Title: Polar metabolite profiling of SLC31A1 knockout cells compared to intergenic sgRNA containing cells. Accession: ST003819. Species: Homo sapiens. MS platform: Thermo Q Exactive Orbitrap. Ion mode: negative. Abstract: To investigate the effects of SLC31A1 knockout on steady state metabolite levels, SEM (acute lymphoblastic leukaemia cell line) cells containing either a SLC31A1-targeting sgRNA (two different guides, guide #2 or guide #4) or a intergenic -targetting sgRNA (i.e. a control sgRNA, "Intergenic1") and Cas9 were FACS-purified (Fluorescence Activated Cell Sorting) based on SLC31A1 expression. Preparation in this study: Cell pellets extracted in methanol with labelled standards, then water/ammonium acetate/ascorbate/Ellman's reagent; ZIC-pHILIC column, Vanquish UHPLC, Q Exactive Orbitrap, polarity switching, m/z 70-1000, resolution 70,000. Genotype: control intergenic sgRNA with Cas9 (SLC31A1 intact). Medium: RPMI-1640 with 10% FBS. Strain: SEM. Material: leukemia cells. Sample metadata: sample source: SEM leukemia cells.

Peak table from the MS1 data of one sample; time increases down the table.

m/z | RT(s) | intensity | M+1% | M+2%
221.022 | 231 | 4.2e5 | - | -
91.022 | 231 | 3.1e5 | - | -
426.992 | 232 | 4.0e5 | - | -
125.012 | 232 | 4.0e5 | - | -
157.962 | 233 | 4.8e5 | - | -
94.990 | 233 | 3.3e5 | - | -
426.898 | 234 | 1.3e6 | - | -
127.967 | 234 | 4.7e5 | - | -
98.991 | 234 | 4.3e5 | - | -
117.019 | 235 | 8.3e5 | - | -
128.035 | 235 | 3.9e5 | - | -
111.990 | 235 | 3.5e5 | - | -
844.898 | 236 | 8.5e5 | - | -
426.697 | 236 | 8.3e5 | - | -
231.954 | 236 | 7.6e5 | - | -
92.998 | 236 | 6.3e5 | - | -
426.710 | 236 | 5.8e5 | - | -
187.948 | 236 | 5.3e5 | - | -
153.955 | 236 | 3.4e5 | - | -
106.995 | 238 | 1.3e6 | - | -
96.999 | 238 | 8.9e5 | - | -
140.971 | 238 | 4.5e5 | - | -
79.019 | 238 | 3.8e5 | - | -
172.954 | 239 | 7.9e5 | - | -
91.437 | 239 | 5.7e5 | - | -
127.976 | 239 | 4.8e5 | - | -
187.960 | 240 | 8.8e5 | - | -
95.014 | 240 | 7.4e5 | - | -
184.979 | 240 | 5.4e5 | - | -
127.971 | 241 | 1.2e6 | - | -
168.966 | 241 | 8.4e5 | - | -
139.981 | 241 | 6.6e5 | - | -
97.983 | 241 | 6.5e5 | - | -
80.980 | 241 | 6.2e5 | - | -
190.970 | 241 | 5.9e5 | - | -
87.996 | 242 | 9.9e5 | - | -
229.954 | 242 | 8.6e5 | - | -
83.991 | 242 | 5.9e5 | - | -
416.947 | 243 | 7.6e5 | - | -
91.438 | 243 | 6.8e5 | - | -
108.003 | 243 | 5.7e5 | - | -
151.993 | 244 | 8.2e5 | - | -
494.890 | 246 | 9.8e5 | - | -
113.960 | 247 | 1.2e6 | - | -
198.986 | 247 | 9.9e5 | - | -
125.997 | 247 | 9.7e5 | - | -
302.966 | 247 | 9.6e5 | - | -
84.975 | 248 | 9.6e5 | - | -
345.000 | 248 | 6.6e5 | - | -
98.991 | 249 | 1.2e6 | - | -
108.003 | 250 | 1.2e6 | - | -
213.982 | 251 | 1.2e6 | - | -
306.846 | 253 | 1.1e6 | - | -
155.963 | 253 | 9.7e5 | - | -
220.974 | 254 | 8.1e5 | - | -
244.007 | 255 | 7.9e5 | - | -
109.983 | 258 | 1.3e6 | - | -
233.986 | 258 | 1.2e6 | - | -
192.979 | 258 | 1.1e6 | - | -
177.002 | 258 | 1.0e6 | - | -
236.969 | 259 | 1.2e6 | - | -
178.987 | 263 | 1.3e6 | - | -
108.003 | 264 | 1.4e6 | - | -
201.996 | 265 | 1.4e6 | - | -
111.986 | 269 | 1.3e6 | - | -
242.004 | 270 | 1.4e6 | - | -
88.218 | 280 | 1.3e6 | - | -
197.737 | 286 | 1.2e6 | - | -
98.994 | 321 | 1.1e6 | - | -
170.019 | 323 | 1.3e6 | - | -
230.996 | 323 | 1.3e6 | - | -
243.990 | 325 | 1.3e6 | - | -
76.970 | 326 | 6.4e5 | - | -
244.007 | 327 | 1.3e6 | - | -
123.009 | 327 | 1.2e6 | - | -
229.011 | 327 | 6.7e5 | - | -
84.444 | 327 | 5.6e5 | - | -
395.038 | 331 | 8.6e5 | - | -
586.982 | 331 | 6.7e5 | - | -
395.758 | 331 | 5.0e5 | - | -
222.982 | 331 | 3.9e5 | - | -
310.977 | 332 | 7.7e5 | - | -
155.976 | 332 | 7.1e5 | - | -
277.943 | 332 | 4.9e5 | - | -
152.985 | 334 | 1.3e6 | - | -
212.018 | 334 | 5.4e5 | - | -
255.233 | 335 | 6.9e5 | - | -
147.020 | 335 | 4.1e5 | - | -
151.040 | 336 | 5.7e5 | - | -
80.965 | 338 | 9.4e5 | - | -
245.030 | 338 | 7.7e5 | - | -
150.002 | 338 | 7.5e5 | - | -
228.007 | 338 | 6.2e5 | - | -
395.989 | 339 | 9.5e5 | - | -
174.984 | 339 | 7.2e5 | - | -
352.981 | 339 | 5.3e5 | - | -
426.954 | 340 | 8.6e5 | - | -
245.971 | 340 | 8.5e5 | - | -
179.996 | 340 | 5.5e5 | - | -
306.841 | 340 | 5.5e5 | - | -
154.050 | 340 | 3.9e5 | - | -
277.018 | 341 | 7.2e5 | - | -
94.996 | 341 | 6.3e5 | - | -
396.934 | 342 | 7.0e5 | - | -
322.989 | 342 | 5.6e5 | - | -
261.974 | 342 | 3.9e5 | - | -
87.997 | 343 | 1.2e6 | - | -
246.985 | 345 | 3.6e5 | - | -
198.986 | 346 | 4.7e5 | - | -
166.054 | 347 | 1.2e6 | - | -
138.988 | 347 | 7.2e5 | - | -
136.994 | 347 | 5.3e5 | - | -
213.040 | 347 | 5.0e5 | - | -
288.975 | 347 | 3.3e5 | - | -
641.946 | 348 | 6.1e5 | - | -
84.332 | 348 | 4.2e5 | - | -
365.994 | 349 | 5.2e5 | - | -
123.009 | 349 | 4.0e5 | - | -
212.018 | 349 | 3.4e5 | - | -
147.020 | 349 | 3.0e5 | - | -
380.985 | 351 | 9.9e5 | - | -
167.988 | 351 | 5.9e5 | - | -
395.187 | 351 | 5.6e5 | - | -
214.009 | 351 | 5.0e5 | - | -
198.041 | 351 | 3.5e5 | - | -
233.977 | 351 | 3.3e5 | - | -
323.981 | 353 | 4.0e5 | - | -
106.996 | 356 | 1.2e6 | - | -
164.018 | 356 | 3.9e5 | - | -
395.015 | 357 | 9.3e5 | - | -
91.022 | 357 | 3.0e5 | - | -
261.010 | 358 | 3.8e5 | - | -
306.844 | 358 | 3.8e5 | - | -
396.179 | 358 | 3.8e5 | - | -
200.985 | 358 | 3.2e5 | - | -
174.984 | 358 | 2.6e5 | - | -
248.973 | 360 | 3.7e5 | - | -
259.970 | 361 | 3.2e5 | - | -
492.932 | 361 | 2.9e5 | - | -
199.991 | 362 | 7.1e5 | - | -
139.023 | 362 | 3.5e5 | - | -
394.893 | 362 | 3.4e5 | - | -
84.332 | 362 | 3.3e5 | - | -
257.874 | 363 | 4.0e5 | - | -
156.996 | 363 | 3.6e5 | - | -
153.947 | 363 | 3.3e5 | - | -
395.045 | 364 | 6.4e5 | - | -
169.988 | 364 | 3.5e5 | - | -
95.980 | 365 | 2.8e5 | - | -
278.992 | 365 | 1.8e5 | - | -
394.742 | 366 | 4.4e5 | - | -
115.076 | 366 | 2.7e5 | - | -
122.025 | 366 | 2.5e5 | - | -
87.997 | 368 | 9.5e5 | - | -
154.963 | 368 | 8.2e5 | - | -
151.040 | 368 | 2.3e5 | - | -
394.908 | 369 | 4.8e5 | - | -
169.008 | 369 | 4.4e5 | - | -
135.971 | 369 | 3.9e5 | - | -
94.996 | 369 | 2.5e5 | - | -
288.917 | 370 | 4.9e5 | - | -
88.988 | 370 | 3.8e5 | - | -
395.038 | 370 | 2.7e5 | - | -
198.061 | 370 | 2.1e5 | - | -
123.994 | 371 | 2.5e5 | - | -
90.327 | 371 | 1.4e5 | - | -
99.242 | 371 | 1.2e5 | - | -
394.885 | 372 | 3.3e5 | - | -
322.980 | 372 | 2.4e5 | - | -
306.840 | 373 | 1.9e5 | - | -
147.020 | 375 | 2.4e5 | - | -
246.023 | 375 | 1.5e5 | - | -
813.926 | 376 | 8.6e5 | - | -
394.915 | 376 | 5.4e5 | - | -
394.747 | 377 | 8.2e5 | - | -
828.897 | 377 | 2.8e5 | - | -
309.993 | 377 | 2.2e5 | - | -
154.000 | 378 | 7.2e5 | - | -
148.044 | 378 | 2.7e5 | - | -
198.041 | 378 | 2.4e5 | - | -
149.997 | 378 | 2.3e5 | - | -
395.188 | 379 | 3.4e5 | - | -
222.982 | 379 | 1.8e5 | - | -
88.218 | 379 | 1.4e5 | - | -
108.003 | 380 | 5.0e5 | - | -
203.083 | 380 | 4.1e5 | - | -
88.107 | 380 | 3.8e5 | - | -
165.019 | 380 | 2.2e5 | - | -
308.971 | 380 | 2.0e5 | - | -
154.058 | 383 | 8.2e5 | - | -
214.119 | 383 | 2.8e5 | - | -
290.991 | 383 | 2.2e5 | - | -
87.996 | 384 | 6.3e5 | - | -
834.905 | 384 | 4.6e5 | - | -
774.948 | 384 | 3.2e5 | 51 | -
286.919 | 385 | 9.6e5 | - | -
395.167 | 385 | 4.8e5 | - | -
95.980 | 386 | 1.4e5 | - | -
197.995 | 387 | 4.0e5 | - | -
815.924 | 387 | 2.0e5 | - | -
395.173 | 388 | 9.5e5 | - | -
394.750 | 388 | 5.1e5 | - | -
197.991 | 388 | 5.0e5 | - | -
123.994 | 388 | 1.5e5 | - | -
223.025 | 388 | 1.5e5 | - | -
197.995 | 390 | 4.3e5 | - | -
395.946 | 391 | 2.3e5 | - | -
372.958 | 391 | 2.2e5 | - | -
180.988 | 391 | 1.9e5 | - | -
99.008 | 391 | 1.7e5 | - | -
154.947 | 391 | 1.4e5 | - | -
244.007 | 391 | 1.1e5 | - | -
306.971 | 392 | 5.2e5 | - | -
836.906 | 392 | 1.3e5 | - | -
108.003 | 393 | 2.6e5 | - | -
395.030 | 393 | 1.7e5 | - | -
194.011 | 393 | 1.1e5 | - | -
128.035 | 394 | 6.9e5 | - | -
576.918 | 394 | 2.1e5 | - | -
171.103 | 394 | 1.6e5 | - | -
476.956 | 394 | 1.0e5 | - | -
88.218 | 395 | 9.1e4 | - | -
106.996 | 396 | 6.8e5 | - | -
88.107 | 396 | 2.2e5 | - | -
343.968 | 396 | 1.7e5 | - | -
395.045 | 396 | 1.3e5 | - | -
287.923 | 396 | 9.0e4 | - | -
395.007 | 398 | 4.3e5 | - | -
139.051 | 398 | 2.5e5 | - | -
456.940 | 398 | 1.4e5 | - | -
161.989 | 398 | 1.2e5 | - | -
137.024 | 398 | 1.1e5 | - | -
270.101 | 399 | 2.7e5 | - | -
157.062 | 399 | 2.5e5 | - | -
295.885 | 399 | 1.2e5 | - | -
136.040 | 399 | 1.1e5 | - | -
197.999 | 400 | 1.4e5 | - | -
118.998 | 400 | 1.0e5 | - | -
96.009 | 400 | 8.7e4 | - | -
128.035 | 401 | 7.7e5 | - | -
129.019 | 401 | 6.5e5 | - | -
416.947 | 402 | 8.8e5 | 20 | 9
568.982 | 402 | 6.0e5 | 30 | -
173.012 | 402 | 2.3e5 | - | -
157.087 | 402 | 9.7e4 | - | -
201.026 | 403 | 2.3e5 | - | -
101.061 | 403 | 1.9e5 | - | -
99.008 | 403 | 1.8e5 | - | -
432.921 | 403 | 1.7e5 | - | -
394.750 | 405 | 3.4e5 | - | -
217.083 | 405 | 1.7e5 | - | -
461.903 | 405 | 1.4e5 | - | -
338.958 | 406 | 1.3e5 | - | -
88.107 | 406 | 1.2e5 | - | -
394.878 | 406 | 1.1e5 | - | -
213.041 | 407 | 4.0e5 | - | -
134.049 | 407 | 2.7e5 | - | -
335.043 | 407 | 2.3e5 | - | -
137.036 | 407 | 1.9e5 | - | -
129.092 | 407 | 1.5e5 | - | -
159.015 | 407 | 1.5e5 | - | -
148.994 | 408 | 1.3e6 | - | -
377.073 | 408 | 1.3e6 | 17 | -
782.950 | 408 | 1.2e6 | 45 | 26
157.123 | 408 | 5.4e5 | - | -
386.973 | 408 | 4.9e5 | - | -
153.991 | 408 | 4.0e5 | - | -
247.046 | 408 | 3.8e5 | - | -
537.009 | 408 | 2.4e5 | - | -
442.968 | 408 | 2.4e5 | - | -
115.040 | 408 | 2.3e5 | - | -
156.996 | 408 | 2.2e5 | - | -
342.983 | 408 | 1.6e5 | - | -
103.040 | 408 | 9.7e4 | - | -
752.977 | 409 | 1.0e6 | 34 | 23
292.011 | 409 | 8.3e5 | 12 | -
122.007 | 409 | 7.7e5 | - | -
91.249 | 409 | 5.6e5 | - | -
153.992 | 409 | 5.5e5 | - | -
259.046 | 409 | 5.4e5 | - | -
774.965 | 409 | 5.3e5 | - | -
319.048 | 409 | 4.8e5 | - | -
539.006 | 409 | 4.7e5 | - | -
368.981 | 409 | 4.3e5 | - | -
301.057 | 409 | 3.7e5 | - | -
127.004 | 409 | 3.6e5 | - | -
83.014 | 409 | 3.6e5 | - | -
198.041 | 409 | 3.1e5 | - | -
215.056 | 409 | 2.9e5 | - | -
161.046 | 409 | 2.6e5 | - | -
243.051 | 409 | 2.5e5 | - | -
804.930 | 409 | 2.5e5 | - | -
153.947 | 409 | 2.1e5 | - | -
73.029 | 409 | 2.1e5 | - | -
299.041 | 409 | 1.7e5 | - | -
344.976 | 409 | 1.5e5 | - | -
775.956 | 409 | 1.5e5 | - | -
464.916 | 409 | 1.3e5 | - | -
151.051 | 409 | 1.1e5 | - | -
150.002 | 410 | 1.4e6 | - | -
167.005 | 410 | 9.8e5 | - | -
197.031 | 410 | 8.6e5 | 17 | -
317.052 | 410 | 7.8e5 | - | -
123.015 | 410 | 6.0e5 | - | -
117.019 | 410 | 6.0e5 | - | -
595.976 | 410 | 5.7e5 | 30 | -
154.996 | 410 | 5.0e5 | - | -
191.020 | 410 | 4.9e5 | - | -
143.108 | 410 | 3.9e5 | - | -
287.041 | 410 | 3.9e5 | - | -
133.014 | 410 | 3.7e5 | - | -
226.036 | 410 | 3.7e5 | - | -
331.067 | 410 | 3.3e5 | - | -
291.036 | 410 | 3.2e5 | - | -
214.036 | 410 | 3.1e5 | - | -
378.988 | 410 | 3.1e5 | - | -
116.035 | 410 | 3.0e5 | - | -
175.025 | 410 | 2.8e5 | - | -
291.008 | 410 | 2.8e5 | - | -
291.053 | 410 | 2.8e5 | - | -
468.964 | 410 | 2.6e5 | - | -
313.057 | 410 | 2.5e5 | - | -
389.012 | 410 | 2.2e5 | - | -
125.024 | 410 | 2.1e5 | - | -
177.041 | 410 | 1.8e5 | - | -
154.049 | 410 | 1.8e5 | - | -
343.067 | 410 | 1.6e5 | - | -
219.051 | 410 | 1.4e5 | - | -
140.035 | 410 | 1.4e5 | - | -
168.012 | 410 | 1.3e5 | - | -
169.014 | 410 | 1.3e5 | - | -
333.083 | 410 | 1.3e5 | - | -
183.030 | 410 | 1.2e5 | - | -
367.974 | 410 | 1.2e5 | - | -
130.015 | 410 | 8.4e4 | - | -
201.041 | 412 | 1.1e6 | - | -
101.024 | 412 | 8.2e5 | - | -
108.003 | 412 | 4.7e5 | - | -
187.025 | 412 | 4.6e5 | - | -
303.053 | 412 | 3.7e5 | - | -
152.035 | 412 | 3.3e5 | - | -
235.046 | 412 | 2.6e5 | - | -
85.029 | 412 | 2.6e5 | - | -
221.067 | 412 | 2.3e5 | - | -
197.912 | 412 | 1.9e5 | - | -
198.061 | 412 | 1.7e5 | - | -
546.941 | 412 | 1.7e5 | - | -
137.024 | 412 | 1.6e5 | - | -
311.041 | 412 | 1.3e5 | - | -
126.020 | 412 | 1.2e5 | - | -
221.154 | 412 | 1.1e5 | - | -
223.025 | 412 | 1.0e5 | - | -
159.030 | 412 | 9.9e4 | - | -
114.020 | 413 | 8.5e5 | - | -
171.030 | 413 | 4.0e5 | - | -
241.035 | 413 | 3.8e5 | - | -
247.063 | 413 | 3.4e5 | - | -
395.180 | 413 | 3.0e5 | - | -
275.058 | 413 | 3.0e5 | - | -
193.035 | 413 | 2.8e5 | - | -
315.072 | 413 | 1.8e5 | - | -
98.025 | 413 | 1.4e5 | - | -
256.236 | 413 | 1.2e5 | - | -
107.991 | 413 | 1.1e5 | - | -
329.052 | 414 | 8.7e5 | 17 | -
106.996 | 414 | 8.2e5 | - | -
289.056 | 414 | 5.6e5 | - | -
122.991 | 414 | 4.8e5 | - | -
124.988 | 414 | 4.6e5 | - | -
169.051 | 414 | 4.5e5 | - | -
155.046 | 414 | 3.9e5 | - | -
142.015 | 414 | 2.4e5 | - | -
305.051 | 414 | 1.9e5 | - | -
232.974 | 414 | 1.5e5 | - | -
231.982 | 414 | 1.1e5 | - | -
283.264 | 415 | 2.3e5 | - | -
215.020 | 415 | 2.0e5 | - | -
228.051 | 415 | 1.9e5 | - | -
140.986 | 415 | 1.6e5 | - | -
303.072 | 415 | 1.3e5 | - | -
230.990 | 415 | 1.3e5 | - | -
88.107 | 415 | 1.1e5 | - | -
233.155 | 415 | 1.0e5 | - | -
301.011 | 415 | 9.1e4 | - | -
297.025 | 416 | 1.2e6 | 19 | -
172.025 | 416 | 1.1e6 | - | -
199.025 | 416 | 8.1e5 | - | -
693.002 | 416 | 4.5e5 | - | -
381.970 | 416 | 4.3e5 | - | -
121.029 | 416 | 4.1e5 | - | -
586.992 | 416 | 3.6e5 | - | -
520.962 | 416 | 2.8e5 | - | -
87.996 | 416 | 1.9e5 | - | -
124.004 | 416 | 1.1e5 | - | -
162.041 | 417 | 2.7e5 | - | -
207.051 | 417 | 1.9e5 | - | -
290.991 | 417 | 1.1e5 | - | -
94.995 | 417 | 9.6e4 | - | -
277.056 | 418 | 4.8e5 | 14 | -
197.977 | 418 | 4.1e5 | - | -
